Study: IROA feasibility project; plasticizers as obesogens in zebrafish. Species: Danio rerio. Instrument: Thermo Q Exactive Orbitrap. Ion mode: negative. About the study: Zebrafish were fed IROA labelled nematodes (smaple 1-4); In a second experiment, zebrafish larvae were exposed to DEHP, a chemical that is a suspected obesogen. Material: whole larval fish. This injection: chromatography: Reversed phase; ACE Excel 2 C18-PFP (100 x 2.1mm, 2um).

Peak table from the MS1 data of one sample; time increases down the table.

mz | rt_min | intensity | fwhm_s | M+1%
439.049 | 1.85 | 1.4e5 | 3 | -
455.016 | 1.85 | 8.3e4 | 3 | -
436.958 | 1.85 | 6.5e4 | 5 | -
631.079 | 1.85 | 5.9e4 | 2 | -
254.999 | 1.85 | 5.4e4 | 5 | -
340.953 | 1.85 | 4.5e4 | 3 | -
239.008 | 1.85 | 2.4e4 | 3 | -
219.893 | 1.85 | 2.3e4 | 4 | -
100.988 | 1.85 | 8.0e4 | 13 | -
827.254 | 1.85 | 5.2e4 | 4 | -
330.953 | 1.85 | 4.5e4 | 3 | -
403.073 | 1.85 | 3.2e4 | 1 | -
256.996 | 1.85 | 2.4e4 | 3 | -
637.098 | 1.86 | 6.6e4 | 1 | -
348.980 | 1.86 | 5.9e4 | 4 | -
439.003 | 1.86 | 2.9e4 | 2 | -
316.999 | 1.86 | 2.8e4 | 3 | -
224.035 | 1.86 | 7.6e4 | 3 | -
337.011 | 1.86 | 5.6e4 | 5 | -
523.029 | 1.86 | 4.8e4 | 3 | -
152.047 | 1.86 | 3.6e4 | 3 | -
302.974 | 1.86 | 3.1e4 | 2 | -
118.030 | 1.86 | 2.4e4 | 2 | -
161.019 | 1.86 | 2.3e4 | 3 | -
301.012 | 1.86 | 1.1e5 | 5 | -
84.009 | 1.86 | 4.3e4 | 21 | -
115.022 | 1.86 | 4.2e4 | 4 | -
296.965 | 1.86 | 3.8e4 | 4 | -
419.074 | 1.86 | 2.9e4 | 1 | -
324.982 | 1.87 | 1.5e5 | 5 | -
196.748 | 1.87 | 1.0e5 | 3 | -
420.993 | 1.87 | 5.8e4 | 5 | -
222.039 | 1.87 | 5.1e4 | 5 | -
196.757 | 1.87 | 7.7e4 | 2 | -
88.902 | 1.88 | 1.1e5 | 2 | -
198.894 | 1.88 | 2.5e4 | 3 | -
173.971 | 1.88 | 2.1e4 | 1 | -
328.992 | 1.88 | 4.1e4 | 5 | -
196.969 | 1.89 | 5.9e4 | 1 | -
300.016 | 1.89 | 2.3e4 | 1 | -
276.980 | 1.89 | 2.0e4 | 6 | -
242.114 | 1.90 | 2.7e4 | 4 | -
238.877 | 1.90 | 2.4e4 | 4 | -
115.015 | 1.90 | 2.4e4 | 10 | -
231.978 | 1.91 | 2.2e4 | 13 | -
160.842 | 1.91 | 2.1e4 | 2 | -
89.077 | 1.92 | 6.7e4 | 3 | -
204.980 | 1.93 | 5.7e4 | 21 | -
173.046 | 1.94 | 1.4e5 | 3 | -
116.035 | 1.94 | 3.3e4 | 4 | -
302.899 | 1.96 | 1.8e4 | 3 | -
136.007 | 1.96 | 1.8e4 | 2 | -
137.035 | 1.97 | 4.2e4 | 4 | -
229.963 | 1.97 | 1.9e4 | 2 | -
100.988 | 1.98 | 6.3e4 | 1 | -
298.916 | 1.98 | 3.2e4 | 6 | -
183.041 | 1.98 | 1.9e4 | 3 | -
232.974 | 1.99 | 9.4e4 | 231 | -
181.036 | 1.99 | 5.1e4 | 3 | -
157.979 | 1.99 | 1.9e4 | 2 | -
203.019 | 2.00 | 4.7e4 | 3 | -
137.047 | 2.00 | 2.1e4 | 3 | -
102.019 | 2.00 | 2.0e4 | 4 | -
89.075 | 2.01 | 1.3e5 | 1 | -
88.901 | 2.01 | 5.9e4 | 1 | -
115.004 | 2.01 | 1.9e4 | 2 | -
117.019 | 2.02 | 8.6e4 | 3 | -
160.918 | 2.02 | 2.2e4 | 5 | -
100.988 | 2.03 | 7.6e4 | 4 | -
161.009 | 2.03 | 3.4e4 | 3 | -
178.958 | 2.03 | 3.3e4 | 5 | -
302.899 | 2.03 | 1.9e4 | 2 | -
100.988 | 2.06 | 7.7e4 | 3 | -
103.040 | 2.07 | 1.8e4 | 2 | -
219.893 | 2.08 | 2.8e4 | 2 | -
238.878 | 2.08 | 2.1e4 | 6 | -
330.923 | 2.08 | 2.0e4 | 4 | -
88.899 | 2.09 | 1.5e5 | 4 | -
102.948 | 2.10 | 2.0e4 | 2 | -
246.944 | 2.10 | 3.0e4 | 19 | -
256.902 | 2.12 | 2.0e4 | 6 | -
100.988 | 2.12 | 7.2e4 | 3 | -
89.076 | 2.13 | 1.3e5 | 4 | -
120.002 | 2.13 | 1.9e4 | 5 | -
198.894 | 2.13 | 2.1e4 | 2 | -
310.931 | 2.13 | 2.0e4 | 3 | -
160.918 | 2.14 | 2.3e4 | 2 | -
148.943 | 2.15 | 1.8e4 | 3 | -
89.074 | 2.16 | 1.5e5 | 2 | -
88.899 | 2.16 | 1.5e5 | 1 | -
101.007 | 2.17 | 1.9e4 | 10 | -
130.051 | 2.18 | 2.1e4 | 2 | -
89.074 | 2.19 | 1.4e5 | 1 | -
147.030 | 2.20 | 1.3e5 | 4 | 5
330.061 | 2.20 | 1.9e4 | 1 | -
272.088 | 2.21 | 2.6e4 | 3 | -
88.899 | 2.22 | 1.5e5 | 2 | -
100.988 | 2.22 | 7.6e4 | 17 | -
103.040 | 2.22 | 5.2e4 | 8 | -
194.032 | 2.22 | 3.7e4 | 3 | -
312.895 | 2.23 | 3.4e4 | 33 | -
230.114 | 2.24 | 4.3e4 | 3 | -
112.989 | 2.24 | 2.0e4 | 3 | -
103.022 | 2.24 | 3.1e4 | 2 | -
76.039 | 2.24 | 6.2e4 | 3 | -
120.029 | 2.25 | 8.8e4 | 3 | -
130.087 | 2.25 | 3.5e4 | 3 | -
160.842 | 2.25 | 2.7e4 | 3 | -
272.972 | 2.25 | 1.9e4 | 3 | -
189.020 | 2.25 | 9.2e4 | 3 | -
123.037 | 2.25 | 2.4e4 | 4 | -
162.839 | 2.25 | 2.1e4 | 2 | -
233.010 | 2.26 | 8.8e4 | 4 | -
204.985 | 2.26 | 3.5e4 | 3 | -
143.014 | 2.26 | 3.4e4 | 3 | -
211.002 | 2.26 | 3.2e4 | 4 | -
222.096 | 2.26 | 2.1e4 | 3 | -
248.975 | 2.26 | 1.8e4 | 2 | -
323.029 | 2.27 | 4.4e4 | 4 | -
344.880 | 2.27 | 2.0e4 | 2 | -
88.902 | 2.28 | 8.0e4 | 3 | -
424.921 | 2.28 | 5.7e4 | 253 | -
88.899 | 2.28 | 1.5e5 | 3 | -
231.932 | 2.28 | 2.3e4 | 1 | -
166.924 | 2.29 | 3.4e4 | 15 | -
246.970 | 2.29 | 2.4e4 | 11 | -
310.931 | 2.32 | 2.1e4 | 7 | -
89.076 | 2.34 | 7.1e4 | 3 | -
89.011 | 2.35 | 1.3e5 | 4 | -
440.884 | 2.35 | 2.0e4 | 2 | -
88.901 | 2.35 | 8.9e4 | 4 | -
112.989 | 2.36 | 2.1e4 | 2 | -
308.915 | 2.36 | 2.1e4 | 3 | -
88.899 | 2.37 | 9.8e4 | 1 | -
89.075 | 2.38 | 1.5e5 | 1 | -
115.015 | 2.39 | 2.2e4 | 4 | -
263.939 | 2.39 | 2.1e4 | 2 | -
238.877 | 2.41 | 2.8e4 | 1 | -
196.941 | 2.41 | 1.9e4 | 4 | -
374.911 | 2.42 | 2.3e4 | 9 | -
144.975 | 2.43 | 3.2e4 | 6 | -
302.899 | 2.43 | 2.1e4 | 6 | -
152.029 | 2.43 | 3.4e4 | 4 | -
263.003 | 2.43 | 1.8e4 | 3 | -
219.014 | 2.45 | 2.6e4 | 2 | -
136.932 | 2.45 | 2.0e4 | 5 | -
241.022 | 2.46 | 4.0e4 | 4 | -
150.018 | 2.46 | 3.1e4 | 4 | -
198.894 | 2.46 | 2.0e4 | 4 | -
100.988 | 2.46 | 7.3e4 | 5 | -
88.901 | 2.46 | 1.1e5 | 2 | -
144.945 | 2.48 | 1.9e4 | 4 | -
89.076 | 2.49 | 8.2e4 | 3 | -
120.002 | 2.49 | 2.1e4 | 2 | -
117.019 | 2.51 | 2.3e4 | 5 | -
230.975 | 2.51 | 2.0e4 | 3 | -
140.150 | 2.51 | 6.0e4 | 4 | -
330.062 | 2.51 | 3.4e4 | 4 | -
270.108 | 2.51 | 2.8e4 | 3 | -
256.902 | 2.51 | 2.2e4 | 1 | -
208.138 | 2.52 | 3.0e4 | 3 | -
88.902 | 2.53 | 1.1e5 | 2 | -
162.839 | 2.53 | 2.0e4 | 2 | -
221.941 | 2.54 | 3.7e4 | 13 | -
222.936 | 2.54 | 2.7e4 | 20 | -
198.074 | 2.54 | 2.4e4 | 3 | -
130.087 | 2.55 | 7.0e4 | 4 | -
266.065 | 2.55 | 6.3e4 | 4 | -
260.045 | 2.55 | 2.2e4 | 4 | -
160.918 | 2.55 | 1.9e4 | 7 | -
204.095 | 2.56 | 7.0e4 | 4 | -
148.954 | 2.56 | 5.7e4 | 10 | -
150.962 | 2.57 | 3.3e4 | 23 | -
102.019 | 2.57 | 2.0e4 | 2 | -
346.056 | 2.57 | 3.0e4 | 4 | -
100.988 | 2.58 | 7.1e4 | 8 | -
219.893 | 2.59 | 2.5e4 | 4 | -
112.989 | 2.59 | 2.2e4 | 4 | -
530.880 | 2.60 | 2.7e4 | 12 | -
127.015 | 2.62 | 1.8e4 | 1 | -
100.985 | 2.63 | 2.7e4 | 2 | -
88.902 | 2.63 | 6.2e4 | 1 | -
219.893 | 2.64 | 2.1e4 | 2 | -
198.894 | 2.64 | 2.4e4 | 5 | -
211.981 | 2.68 | 2.0e4 | 3 | -
100.988 | 2.68 | 7.5e4 | 3 | -
88.901 | 2.69 | 8.9e4 | 1 | -
88.899 | 2.70 | 1.2e5 | 2 | -
100.988 | 2.71 | 8.1e4 | 7 | -
148.944 | 2.71 | 2.0e4 | 3 | -
184.970 | 2.76 | 2.5e4 | 12 | -
279.038 | 2.77 | 3.1e4 | 4 | -
203.983 | 2.77 | 1.9e4 | 2 | -
88.899 | 2.77 | 1.5e5 | 4 | -
289.067 | 2.77 | 8.0e4 | 4 | 17
333.056 | 2.77 | 6.2e4 | 4 | 24
88.901 | 2.78 | 1.4e5 | 2 | -
112.989 | 2.79 | 2.1e4 | 3 | -
346.056 | 2.81 | 2.3e4 | 2 | -
162.988 | 2.81 | 2.2e4 | 2 | -
212.966 | 2.81 | 1.8e4 | 2 | -
88.899 | 2.82 | 1.3e5 | 1 | -
89.075 | 2.82 | 1.5e5 | 1 | -
88.901 | 2.82 | 7.8e4 | 1 | -
118.992 | 2.82 | 3.0e4 | 9 | -
219.893 | 2.82 | 2.2e4 | 1 | -
89.076 | 2.83 | 7.7e4 | 1 | -
160.918 | 2.83 | 1.9e4 | 17 | -
352.931 | 2.84 | 2.0e4 | 5 | -
88.899 | 2.85 | 1.4e5 | 1 | -
136.932 | 2.85 | 1.9e4 | 5 | -
180.999 | 2.87 | 1.9e4 | 2 | -
89.075 | 2.88 | 1.5e5 | 1 | -
208.917 | 2.88 | 2.7e4 | 29 | -
440.886 | 2.89 | 2.0e4 | 5 | -
263.939 | 2.89 | 1.9e4 | 3 | -
299.859 | 2.90 | 1.8e4 | 1 | -
219.949 | 2.90 | 1.9e4 | 2 | -
238.877 | 2.91 | 2.2e4 | 3 | -
89.076 | 2.92 | 7.8e4 | 2 | -
161.045 | 2.93 | 6.5e4 | 4 | -
88.967 | 2.93 | 1.0e5 | 2 | -
144.945 | 2.95 | 2.1e4 | 2 | -
302.899 | 2.95 | 2.0e4 | 2 | -
238.878 | 2.96 | 2.7e4 | 2 | -
188.913 | 2.97 | 7.6e4 | 254 | -
310.931 | 2.98 | 2.1e4 | 5 | -
100.988 | 2.99 | 7.6e4 | 15 | -
232.902 | 3.02 | 8.5e4 | 310 | -
330.922 | 3.02 | 2.2e4 | 1 | -
88.899 | 3.02 | 1.3e5 | 2 | -
308.914 | 3.02 | 2.3e4 | 1 | -
256.955 | 3.03 | 5.3e4 | 234 | -
346.056 | 3.03 | 2.6e4 | 4 | -
89.077 | 3.04 | 4.4e4 | 5 | -
112.989 | 3.04 | 2.3e4 | 2 | -
328.907 | 3.04 | 3.0e4 | 5 | -
219.893 | 3.07 | 2.6e4 | 1 | -
89.076 | 3.10 | 6.2e4 | 1 | -
203.983 | 3.10 | 2.0e4 | 2 | -
88.902 | 3.11 | 4.8e4 | 2 | -
344.880 | 3.13 | 2.0e4 | 2 | -
180.052 | 3.13 | 6.6e4 | 5 | -
160.918 | 3.13 | 2.3e4 | 4 | -
88.899 | 3.14 | 1.4e5 | 2 | -
240.910 | 3.14 | 6.3e4 | 238 | -
321.048 | 3.15 | 7.3e4 | 5 | -
208.947 | 3.15 | 3.2e4 | 17 | -
246.944 | 3.15 | 3.1e4 | 13 | -
134.036 | 3.15 | 2.5e4 | 3 | -
219.893 | 3.16 | 2.3e4 | 3 | -
198.894 | 3.16 | 2.2e4 | 1 | -
144.945 | 3.16 | 2.0e4 | 4 | -
197.031 | 3.16 | 1.9e4 | 2 | -
259.876 | 3.17 | 4.0e4 | 4 | -
194.068 | 3.18 | 3.1e4 | 3 | -
236.079 | 3.18 | 2.6e4 | 3 | -
89.075 | 3.19 | 1.5e5 | 2 | -
88.902 | 3.19 | 9.3e4 | 1 | -
112.989 | 3.20 | 2.1e4 | 2 | -
446.900 | 3.20 | 1.9e4 | 1 | -
157.979 | 3.21 | 2.2e4 | 4 | -
98.024 | 3.21 | 2.6e4 | 5 | -
149.009 | 3.21 | 1.9e4 | 2 | -
242.907 | 3.21 | 1.8e4 | 2 | -
302.051 | 3.21 | 6.5e4 | 5 | 9
100.988 | 3.22 | 8.2e4 | 12 | -
342.043 | 3.22 | 3.1e4 | 5 | -
89.077 | 3.23 | 6.1e4 | 2 | -
88.966 | 3.24 | 1.5e5 | 2 | -
313.947 | 3.24 | 1.9e4 | 3 | -
238.877 | 3.26 | 3.0e4 | 4 | -
308.930 | 3.27 | 2.1e4 | 2 | -
446.900 | 3.28 | 2.0e4 | 2 | -
115.015 | 3.29 | 2.0e4 | 2 | -
160.918 | 3.31 | 1.9e4 | 2 | -
334.920 | 3.31 | 7.6e4 | 235 | -
265.049 | 3.32 | 5.6e4 | 5 | 10
229.963 | 3.33 | 2.0e4 | 3 | -
440.884 | 3.33 | 2.0e4 | 6 | -
112.989 | 3.33 | 2.0e4 | 2 | -
88.901 | 3.33 | 1.3e5 | 1 | -
256.903 | 3.35 | 2.3e4 | 2 | -
362.050 | 3.35 | 3.4e4 | 2 | -
240.928 | 3.36 | 9.3e4 | 306 | -
88.901 | 3.37 | 1.3e5 | 2 | -
78.958 | 3.37 | 2.7e4 | 6 | -
100.988 | 3.38 | 8.2e4 | 11 | -
146.946 | 3.39 | 5.8e4 | 280 | -
118.992 | 3.40 | 2.3e4 | 26 | -
132.995 | 3.40 | 6.4e4 | 7 | -
148.990 | 3.40 | 2.2e4 | 2 | -
298.916 | 3.40 | 4.1e4 | 6 | -
210.972 | 3.40 | 3.3e4 | 4 | -
298.064 | 3.41 | 3.3e4 | 4 | -
112.989 | 3.41 | 2.0e4 | 3 | -
316.044 | 3.41 | 6.8e4 | 4 | -
248.087 | 3.41 | 3.4e4 | 4 | -
360.033 | 3.42 | 2.4e4 | 3 | -
131.998 | 3.42 | 2.3e4 | 3 | -
310.024 | 3.42 | 2.3e4 | 3 | -
248.054 | 3.42 | 6.8e4 | 5 | -
204.980 | 3.42 | 5.7e4 | 198 | -
290.947 | 3.42 | 2.9e4 | 8 | -
119.947 | 3.42 | 2.1e4 | 5 | -
198.894 | 3.43 | 2.6e4 | 3 | -
244.045 | 3.43 | 2.2e4 | 3 | -
330.923 | 3.43 | 2.0e4 | 2 | -
211.981 | 3.43 | 1.9e4 | 1 | -
322.062 | 3.44 | 3.1e4 | 4 | -
212.967 | 3.44 | 2.4e4 | 5 | -
89.076 | 3.45 | 9.3e4 | 2 | -
100.988 | 3.46 | 8.5e4 | 29 | -
89.075 | 3.46 | 1.5e5 | 2 | -
231.978 | 3.46 | 2.4e4 | 7 | -
88.901 | 3.47 | 1.3e5 | 2 | -
144.945 | 3.48 | 2.0e4 | 3 | -
284.918 | 3.49 | 4.7e4 | 238 | -
310.931 | 3.49 | 2.0e4 | 2 | -
238.878 | 3.52 | 2.4e4 | 2 | -
302.899 | 3.52 | 2.6e4 | 2 | -
352.931 | 3.53 | 1.9e4 | 2 | -
88.901 | 3.55 | 1.3e5 | 2 | -
112.989 | 3.55 | 2.0e4 | 2 | -
89.076 | 3.56 | 1.0e5 | 2 | -
197.940 | 3.56 | 2.0e4 | 2 | -
310.931 | 3.56 | 2.4e4 | 3 | -
100.985 | 3.58 | 2.8e4 | 10 | -
88.899 | 3.59 | 1.5e5 | 2 | -
226.928 | 3.59 | 1.9e4 | 2 | -
246.024 | 3.59 | 3.8e4 | 4 | -
179.045 | 3.59 | 3.2e4 | 5 | -
268.033 | 3.60 | 2.9e4 | 4 | -
314.037 | 3.60 | 7.3e4 | 5 | 9
224.042 | 3.60 | 1.8e4 | 3 | -
321.048 | 3.62 | 4.5e4 | 5 | -
229.963 | 3.62 | 2.3e4 | 3 | -
136.932 | 3.62 | 2.0e4 | 2 | -
213.038 | 3.62 | 1.9e4 | 3 | -
88.899 | 3.63 | 1.4e5 | 2 | -
127.040 | 3.63 | 2.5e4 | 4 | -
162.839 | 3.65 | 2.1e4 | 1 | -
446.900 | 3.65 | 1.9e4 | 3 | -
88.899 | 3.66 | 1.3e5 | 1 | -
238.878 | 3.67 | 2.2e4 | 2 | -
330.922 | 3.68 | 2.2e4 | 2 | -
242.906 | 3.68 | 1.9e4 | 1 | -
308.930 | 3.69 | 2.1e4 | 6 | -
88.901 | 3.70 | 8.4e4 | 1 | -
160.918 | 3.70 | 2.0e4 | 4 | -
89.076 | 3.74 | 1.2e5 | 3 | -
88.901 | 3.74 | 1.1e5 | 2 | -
246.970 | 3.75 | 2.3e4 | 12 | -
115.015 | 3.75 | 2.0e4 | 3 | -
352.931 | 3.76 | 2.2e4 | 2 | -
308.915 | 3.77 | 2.4e4 | 6 | -
310.931 | 3.77 | 2.7e4 | 3 | -
180.999 | 3.78 | 2.0e4 | 3 | -
219.949 | 3.79 | 2.2e4 | 2 | -
88.902 | 3.79 | 9.5e4 | 2 | -
89.076 | 3.81 | 8.3e4 | 2 | -
230.114 | 3.82 | 2.7e4 | 5 | -
530.878 | 3.83 | 2.6e4 | 7 | -
290.933 | 3.83 | 1.9e4 | 3 | -
219.893 | 3.85 | 2.1e4 | 2 | -
184.970 | 3.86 | 3.0e4 | 5 | -
299.859 | 3.86 | 1.9e4 | 2 | -
121.030 | 3.87 | 3.4e4 | 35 | -
148.944 | 3.87 | 2.1e4 | 6 | -
118.992 | 3.88 | 2.6e4 | 70 | -
127.015 | 3.90 | 2.0e4 | 2 | -
229.963 | 3.91 | 2.2e4 | 5 | -
446.901 | 3.94 | 2.1e4 | 1 | -
89.077 | 3.94 | 6.9e4 | 4 | -
112.989 | 3.95 | 2.0e4 | 2 | -
230.975 | 3.96 | 1.9e4 | 2 | -
144.923 | 3.98 | 3.0e4 | 10 | -
89.075 | 3.99 | 1.5e5 | 4 | -
226.928 | 4.00 | 2.1e4 | 1 | -
88.899 | 4.02 | 1.4e5 | 1 | -
117.056 | 4.03 | 5.4e4 | 5 | -
156.963 | 4.03 | 2.4e4 | 6 | -
310.931 | 4.04 | 1.9e4 | 4 | -
302.899 | 4.05 | 2.1e4 | 3 | -
100.988 | 4.06 | 7.7e4 | 12 | -
263.939 | 4.06 | 2.2e4 | 4 | -
180.999 | 4.07 | 2.1e4 | 3 | -
330.922 | 4.07 | 2.5e4 | 5 | -
88.901 | 4.08 | 8.3e4 | 2 | -
299.859 | 4.09 | 1.8e4 | 1 | -
100.985 | 4.09 | 2.5e4 | 5 | -
144.945 | 4.10 | 2.3e4 | 2 | -
120.002 | 4.10 | 2.0e4 | 6 | -
222.947 | 4.11 | 3.4e4 | 21 | -
198.894 | 4.11 | 2.7e4 | 2 | -
82.971 | 4.11 | 1.8e4 | 2 | -
440.885 | 4.12 | 2.2e4 | 3 | -
115.015 | 4.12 | 2.4e4 | 3 | -
219.893 | 4.13 | 2.0e4 | 5 | -
100.988 | 4.13 | 9.3e4 | 1 | -
